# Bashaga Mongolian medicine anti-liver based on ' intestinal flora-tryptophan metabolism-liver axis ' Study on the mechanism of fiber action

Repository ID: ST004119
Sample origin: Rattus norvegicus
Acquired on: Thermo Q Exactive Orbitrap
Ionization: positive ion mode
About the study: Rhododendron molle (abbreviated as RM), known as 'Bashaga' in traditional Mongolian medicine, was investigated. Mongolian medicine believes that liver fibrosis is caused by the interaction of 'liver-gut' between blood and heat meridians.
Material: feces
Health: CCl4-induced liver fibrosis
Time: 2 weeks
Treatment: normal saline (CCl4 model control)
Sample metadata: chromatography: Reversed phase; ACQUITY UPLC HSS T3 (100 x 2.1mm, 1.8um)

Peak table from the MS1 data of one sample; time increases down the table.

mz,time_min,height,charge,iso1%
225.149,6.30,2.0e5,-,-
617.278,6.30,1.8e5,-,-
280.163,6.30,9.7e4,-,-
455.352,6.34,1.3e6,1,32
483.345,6.34,8.7e5,1,39
461.363,6.34,7.5e5,1,26
235.133,6.34,6.7e5,-,-
437.342,6.34,5.6e5,1,31
367.300,6.34,5.6e5,1,34
405.311,6.34,2.8e5,-,-
408.335,6.34,2.1e5,-,-
296.145,6.34,1.3e5,-,-
105.034,6.38,7.6e5,-,-
413.342,6.38,5.1e5,-,-
247.170,6.38,3.9e5,-,-
251.164,6.38,3.8e5,-,-
233.154,6.38,3.6e5,-,-
173.133,6.38,2.4e5,-,-
187.148,6.38,2.0e5,-,-
181.065,6.38,1.7e5,-,-
429.300,6.38,1.3e5,-,-
299.171,6.38,9.8e4,-,-
177.164,6.41,8.4e5,1,14
414.215,6.41,5.1e5,-,-
473.326,6.41,4.2e5,1,42
494.324,6.41,3.2e5,1,34
151.035,6.41,2.4e5,-,-
377.320,6.41,2.2e5,-,-
395.331,6.41,1.7e5,-,-
401.343,6.41,1.7e5,-,-
123.049,6.41,1.3e5,-,-
327.253,6.41,1.3e5,-,-
385.343,6.45,8.3e5,-,-
407.331,6.45,7.5e5,-,-
358.332,6.45,4.6e5,-,-
356.352,6.45,4.2e5,-,-
311.698,6.45,4.1e5,2,30
189.164,6.45,3.7e5,-,-
249.185,6.45,3.1e5,-,-
320.685,6.45,2.1e5,-,-
130.154,6.45,1.6e5,-,-
231.175,6.45,1.6e5,-,-
181.978,6.45,1.4e5,-,-
166.983,6.45,1.2e5,-,-
230.064,6.49,9.8e5,-,-
468.259,6.49,3.9e5,-,-
310.311,6.49,3.8e5,-,-
514.318,6.49,3.4e5,-,-
319.685,6.49,1.6e5,-,-
477.298,6.49,1.3e5,-,-
328.321,6.52,6.3e5,1,30
513.319,6.52,2.8e5,-,-
269.115,6.52,2.8e5,-,-
344.279,6.52,2.6e5,-,-
133.530,6.52,1.5e5,-,-
425.306,6.52,1.4e5,-,-
268.115,6.56,7.4e5,2,36
260.129,6.56,7.2e5,-,-
631.359,6.56,5.8e5,1,37
200.228,6.56,4.1e5,-,-
516.442,6.56,4.1e5,-,-
674.468,6.56,3.9e5,-,-
484.242,6.56,3.7e5,-,-
494.197,6.56,3.6e5,-,-
496.197,6.56,3.2e5,-,-
289.629,6.56,3.1e5,-,-
537.223,6.56,3.0e5,-,-
586.359,6.56,3.0e5,1,37
288.629,6.56,2.9e5,-,-
191.180,6.56,2.4e5,-,-
227.200,6.56,2.3e5,-,-
517.351,6.56,2.2e5,-,-
164.067,6.56,2.2e5,-,-
463.342,6.56,2.1e5,-,-
862.500,6.56,2.1e5,-,-
130.164,6.56,1.9e5,-,-
613.326,6.56,1.9e5,-,-
337.274,6.56,1.9e5,-,-
200.225,6.56,1.8e5,-,-
324.202,6.56,1.6e5,-,-
412.254,6.56,1.5e5,-,-
130.154,6.56,1.5e5,-,-
505.411,6.56,1.4e5,-,-
471.299,6.56,1.4e5,-,-
384.238,6.56,1.2e5,-,-
270.113,6.56,1.2e5,-,-
545.323,6.56,1.0e5,-,-
527.850,6.56,1.0e5,-,-
496.312,6.56,1.0e5,-,-
329.157,6.56,9.8e4,-,-
251.128,6.59,9.0e5,-,-
445.368,6.59,8.6e5,1,35
309.242,6.59,2.1e5,-,-
233.190,6.59,2.1e5,-,-
265.180,6.59,1.9e5,-,-
367.246,6.59,1.8e5,-,-
295.191,6.59,1.7e5,-,-
341.305,6.59,1.6e5,-,-
353.269,6.63,8.9e5,1,19
277.180,6.63,8.3e5,-,-
